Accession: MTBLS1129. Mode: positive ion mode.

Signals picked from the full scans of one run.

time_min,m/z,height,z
6.83,266.935,2.3e3,-
6.83,399.259,2.1e3,-
6.83,282.903,2.7e3,-
6.84,375.250,6.4e3,1
6.84,273.914,2.7e3,-
6.84,125.082,5.2e3,-
6.84,516.358,3.2e3,1
6.84,400.776,2.5e3,-
6.86,91.009,2.0e3,-
6.87,166.103,2.5e3,-
6.88,477.231,2.3e3,-
6.88,722.514,2.3e3,1
6.88,260.641,5.2e3,-
6.88,504.308,4.9e3,-
6.88,238.943,2.3e3,-
6.88,520.273,2.3e3,-
6.89,260.638,5.0e3,-
6.89,369.122,2.5e3,-
6.89,505.223,2.1e3,-
6.89,124.958,2.7e3,-
6.90,272.933,4.0e3,-
6.90,400.272,6.5e3,-
6.90,125.085,5.9e3,-
6.90,104.106,5.3e3,-
6.90,281.662,5.2e3,-
6.90,546.351,4.0e3,-
6.90,229.139,3.7e3,-
6.90,362.244,3.2e3,-
6.90,669.424,3.1e3,-
6.91,393.310,2.8e3,-
6.91,217.104,5.3e3,-
6.91,273.917,2.8e3,-
6.91,476.376,2.1e3,-
6.92,229.142,3.7e3,-
6.92,476.369,2.4e3,-
6.92,282.903,2.6e3,-
6.94,577.519,2.7e3,-
6.94,399.261,2.2e3,-
6.94,236.999,2.1e3,-
6.94,504.345,3.0e3,-
6.95,464.748,2.1e3,-
6.95,413.272,4.8e3,-
6.96,176.553,2.2e3,-
6.97,255.942,5.2e3,-
6.97,309.204,9.3e3,1
6.97,450.292,4.5e3,-
6.97,297.239,3.4e3,-
6.97,273.914,2.7e3,-
6.98,117.959,2.8e3,-
6.99,229.139,4.1e3,-
6.99,788.615,3.7e3,-
6.99,644.494,2.5e3,-
7.00,480.404,7.3e3,1
7.00,441.188,5.2e3,1
7.00,400.771,2.6e3,-
7.01,321.212,1.1e4,-
7.01,101.951,7.9e3,1
7.01,338.345,6.8e3,-
7.01,151.035,6.4e3,-
7.01,280.098,5.5e3,-
7.01,100.112,4.4e3,-
7.01,216.954,3.1e3,-
7.01,77.038,2.4e3,-
7.02,421.271,4.4e3,-
7.02,124.960,2.6e3,-
7.02,566.275,7.5e3,1
7.02,448.289,3.5e3,-
7.02,302.615,3.3e3,2
7.02,600.468,3.2e3,-
7.02,588.255,3.0e3,-
7.02,832.585,2.9e3,1
7.02,383.276,2.5e3,-
7.03,310.311,5.6e3,-
7.03,518.254,5.5e3,1
7.03,867.542,3.6e3,-
7.03,500.244,3.1e3,-
7.03,269.643,9.8e3,2
7.03,538.241,7.8e3,1
7.03,501.296,7.0e3,2
7.03,583.267,3.0e3,1
7.03,290.140,2.6e3,-
7.04,461.265,6.0e3,1
7.04,640.430,2.1e3,2
7.04,556.444,3.7e3,1
7.05,522.319,8.5e3,2
7.05,562.327,7.3e3,1
7.05,487.281,6.3e3,-
7.05,631.327,3.8e3,-
7.05,323.638,5.5e3,2
7.05,315.650,2.4e3,2
7.05,332.625,2.3e3,-
7.06,543.342,2.8e3,2
7.06,290.669,9.3e3,2
7.06,735.421,5.6e3,1
7.06,506.360,5.5e3,-
7.06,592.346,2.3e3,-
7.06,303.190,2.1e3,2
7.07,376.319,5.4e3,1
7.07,735.413,5.1e3,1
7.07,512.415,3.9e3,-
7.07,517.379,2.2e3,-
7.07,705.576,3.8e3,-
7.07,445.336,2.5e3,-
7.07,790.559,2.3e3,-
7.08,468.441,6.3e3,1
7.08,255.942,3.7e3,-
7.08,126.989,2.2e3,-
7.08,166.107,2.2e3,-
7.09,473.352,3.1e3,-
7.09,383.283,2.4e3,-
7.09,138.980,2.0e3,-
7.10,239.969,3.5e3,-
7.10,429.323,3.4e3,-
7.10,232.890,2.3e3,-
7.11,184.003,5.0e3,-
7.11,385.293,3.9e3,-
7.11,297.240,3.5e3,-
7.11,243.922,2.4e3,-
7.12,385.288,3.8e3,-
7.12,445.338,2.2e3,-
7.13,341.266,5.1e3,1
7.13,445.330,2.8e3,-
7.13,124.959,2.6e3,-
7.13,560.410,2.1e3,-
7.13,280.263,2.1e3,-
7.13,225.911,8.6e3,-
7.13,301.075,3.5e3,-
7.14,372.274,3.2e3,1
7.14,530.321,2.1e3,-
7.14,371.766,6.4e3,-
7.14,238.943,2.2e3,-
7.15,504.343,4.1e3,-
7.15,398.761,3.9e3,2
7.15,255.942,3.9e3,-
7.15,724.528,3.9e3,-
7.15,713.439,2.2e3,-
7.15,400.272,7.2e3,2
7.16,550.385,8.2e3,1
7.16,115.963,6.9e3,-
7.16,284.910,2.2e3,-
7.16,380.267,2.2e3,-
7.17,273.914,2.6e3,-
7.18,201.975,2.6e3,-
7.19,217.104,5.9e3,-
7.19,166.104,2.6e3,-
7.19,706.527,3.3e3,1
7.20,788.613,4.6e3,-
7.20,273.917,2.3e3,-
7.21,564.261,3.8e3,1
7.22,282.635,5.3e3,2
7.22,229.142,4.0e3,-
7.22,303.231,2.6e3,-
7.22,300.289,2.1e3,-
7.22,265.166,2.1e3,-
7.22,294.315,1.0e4,1
7.22,508.303,5.0e3,1
7.22,550.280,4.5e3,-
7.22,484.250,4.5e3,-
7.22,312.325,3.6e3,-
7.22,261.646,3.0e3,-
7.22,768.576,2.8e3,1
7.22,632.429,2.7e3,2
7.22,572.264,2.6e3,1
7.22,384.304,2.2e3,-
7.23,461.233,1.2e4,1
7.23,510.292,7.8e3,1
7.23,548.294,7.2e3,-
7.23,341.303,5.0e3,-
7.23,445.267,4.5e3,-
7.23,485.303,3.6e3,2
7.23,727.561,3.6e3,1
7.23,534.302,3.2e3,1
7.23,502.259,3.0e3,-
7.23,448.315,3.0e3,-
7.23,567.276,2.6e3,-
7.23,253.652,2.5e3,-
7.24,388.392,6.9e3,1
7.24,522.248,6.4e3,1
7.24,271.616,2.3e3,-
7.24,604.426,2.1e3,-
7.24,463.261,2.0e3,-
7.24,810.594,6.2e3,-
7.24,282.143,2.2e3,-
7.25,733.400,2.3e3,-
7.26,374.303,7.3e3,1
7.26,229.139,4.2e3,-
7.26,456.404,1.0e4,1
7.27,445.119,2.4e3,1
7.27,832.587,4.5e3,-
7.27,575.497,2.2e3,-
7.28,412.777,5.0e3,-
7.28,279.229,3.4e3,-
7.30,229.142,4.2e3,-
7.30,273.914,2.7e3,-
7.30,844.533,2.6e3,-
7.31,751.412,8.2e3,-
7.31,284.910,2.5e3,-
7.31,239.966,2.0e3,-
7.31,450.301,4.5e3,-
7.31,577.520,3.4e3,-
7.31,514.326,2.4e3,-
7.32,371.766,7.2e3,-
7.32,236.073,2.3e3,-
7.32,504.346,4.5e3,-
7.33,479.330,2.4e3,-
7.33,384.302,2.2e3,-
7.33,413.270,6.0e3,1
7.33,372.276,3.2e3,-
7.33,526.428,2.5e3,-
7.34,111.091,2.1e3,-
7.34,236.070,2.1e3,-
7.35,478.327,1.0e4,-
7.35,73.532,2.1e3,-
7.35,629.543,2.0e3,-
7.36,733.407,2.6e3,1
7.36,266.935,2.1e3,-
7.36,229.139,4.6e3,-
7.36,311.255,2.7e3,-
7.36,344.259,2.4e3,-
7.37,445.339,2.7e3,-
7.37,391.778,2.5e3,-
7.39,111.019,2.0e3,-
7.41,735.413,8.3e3,1
7.41,372.268,3.3e3,-
7.41,461.283,2.3e3,-
7.41,400.771,3.4e3,2
7.41,606.553,2.7e3,-
7.42,548.302,2.3e3,-
7.43,437.194,3.7e3,-
7.43,570.460,2.8e3,-
7.43,625.517,2.2e3,-
7.44,229.142,4.4e3,-
7.44,166.106,3.3e3,-
7.44,731.534,2.9e3,-
7.44,400.767,2.9e3,-
7.44,280.095,2.4e3,-
7.45,526.435,2.8e3,1
7.45,445.338,2.7e3,-
7.46,768.576,3.9e3,-
7.46,264.268,2.2e3,-
7.46,385.167,8.3e3,1
7.46,311.237,6.0e3,1
7.46,373.209,5.3e3,-
7.46,518.364,3.2e3,-
7.46,351.217,2.7e3,1
7.47,546.484,3.6e3,-
7.47,518.358,3.3e3,-
7.47,445.331,2.5e3,-
7.48,396.456,3.8e3,1
7.48,482.401,2.5e3,-
7.48,627.532,6.2e3,-
7.48,111.091,2.6e3,-
7.48,575.505,2.5e3,-
7.49,378.298,4.8e3,1
7.49,218.151,2.6e3,-
7.49,679.416,4.5e3,1
7.50,256.263,1.2e4,1
7.50,217.104,6.1e3,-
7.50,182.962,4.0e3,-
7.50,443.335,2.5e3,-
7.51,321.212,9.8e3,-
7.51,241.886,5.9e3,-
7.51,280.098,5.4e3,-
7.51,255.946,4.2e3,-
7.51,319.196,4.1e3,-
7.51,100.112,2.6e3,-
7.51,77.038,2.2e3,-
7.51,601.515,3.0e3,1
7.51,723.496,2.2e3,-
7.52,110.010,4.0e3,-
7.52,355.285,2.6e3,-
7.52,741.529,2.2e3,-
7.52,798.538,6.4e3,1
7.52,805.547,2.8e3,-
7.52,189.113,2.4e3,-
7.52,625.513,2.2e3,-
7.53,125.085,8.0e3,-
7.53,603.534,6.1e3,1
7.53,744.568,3.4e3,-
7.54,229.139,5.2e3,-
7.54,142.980,4.3e3,-
7.55,310.308,2.9e3,-
7.55,237.219,2.8e3,-
7.55,471.335,2.6e3,-
7.55,626.394,2.6e3,-
7.55,111.091,2.4e3,-
7.56,368.198,1.2e4,2
7.56,735.676,1.1e4,-
7.56,753.361,3.6e3,-
7.56,377.185,7.2e3,2
7.56,455.179,6.6e3,1
7.56,159.076,4.5e3,-
7.56,721.185,4.5e3,-
7.56,804.397,3.7e3,1
7.56,755.493,3.6e3,-
7.56,378.181,3.5e3,2
7.56,360.210,3.2e3,2
7.56,325.139,2.4e3,-
7.57,796.547,5.3e3,1
7.57,529.257,2.2e3,-
7.58,605.549,6.2e3,-
7.58,625.513,2.4e3,1
7.58,411.182,4.8e3,1
7.58,713.446,4.3e3,-
7.58,510.452,3.6e3,1
7.58,445.338,3.0e3,-
7.59,269.227,1.1e4,-
7.59,327.215,7.0e3,1
7.59,221.154,6.7e3,-
7.59,235.169,3.7e3,-
7.59,712.451,3.5e3,-
7.59,670.420,2.3e3,-
7.59,207.136,2.2e3,-
7.59,484.475,3.0e3,-
7.59,626.402,2.6e3,-
7.59,794.598,2.3e3,-
7.60,628.535,2.6e3,-
7.60,410.472,4.6e3,1
7.60,633.520,3.8e3,1
7.61,399.261,2.1e3,-
7.62,111.019,2.4e3,-
7.62,425.287,8.7e3,1
7.62,623.313,2.1e3,1
7.62,578.415,2.1e3,-
7.63,284.910,3.4e3,-
7.63,448.367,2.2e3,-
7.63,384.307,2.7e3,-
7.63,629.549,2.0e3,-
7.64,111.091,2.7e3,-
7.64,372.267,2.6e3,-
7.64,339.295,2.2e3,-
7.65,133.063,3.6e3,-
7.65,372.275,2.7e3,-
7.65,625.522,2.2e3,-
7.65,665.465,6.7e3,-
7.65,769.582,2.1e3,-
7.66,338.340,4.2e3,-
7.66,560.413,2.9e3,-
7.66,421.343,2.8e3,1
7.66,362.237,2.8e3,-
7.66,751.413,2.1e3,-
7.66,376.319,8.6e3,1
7.66,217.107,6.2e3,-
7.67,229.139,5.6e3,-
7.67,243.883,2.2e3,-
7.67,109.077,2.6e3,-
7.68,387.181,3.4e3,-
7.68,336.325,2.2e3,-
7.68,824.558,3.0e3,-
7.68,678.506,2.1e3,-
7.69,245.227,9.5e3,-
7.69,343.788,6.7e3,-
7.69,546.486,5.9e3,1
7.69,319.194,5.6e3,1
7.69,744.593,4.5e3,-
7.69,281.247,3.6e3,-
7.69,362.238,3.0e3,-
7.69,599.501,2.6e3,-
7.69,335.162,2.6e3,-
7.69,325.210,2.5e3,-
7.69,218.148,2.5e3,-
7.69,743.559,2.3e3,-
7.69,372.274,2.2e3,-
7.69,794.584,3.5e3,-
7.69,575.505,2.8e3,-
7.69,769.602,2.7e3,-
7.69,344.237,2.2e3,-
7.70,383.278,3.7e3,-
7.70,790.555,3.3e3,-
7.70,400.304,3.7e3,-
7.70,769.586,3.1e3,-
7.70,670.422,2.2e3,-
7.71,909.545,2.0e3,-
7.71,812.613,5.0e3,-
7.71,626.393,3.0e3,1
7.72,716.543,3.1e3,-
7.72,190.106,2.2e3,-
7.72,601.518,3.5e3,-
7.73,424.487,4.2e3,1
7.73,625.518,2.4e3,1
7.73,722.506,2.4e3,-
7.73,412.775,2.0e3,-
7.73,666.479,3.8e3,-
7.74,413.269,8.0e3,-
7.74,313.274,6.9e3,1
7.74,744.593,4.6e3,-
7.75,672.527,4.0e3,1
7.75,515.357,2.8e3,-
7.76,437.195,3.9e3,1
7.76,384.308,3.1e3,-
7.76,504.349,2.7e3,-
7.77,280.095,3.4e3,-
7.77,337.104,3.3e3,-
7.77,719.578,2.3e3,-
7.77,248.059,2.1e3,-
7.78,217.107,6.7e3,-
7.78,628.504,5.2e3,-
7.78,460.271,2.9e3,-
7.78,665.465,6.9e3,-
7.78,229.142,6.3e3,-
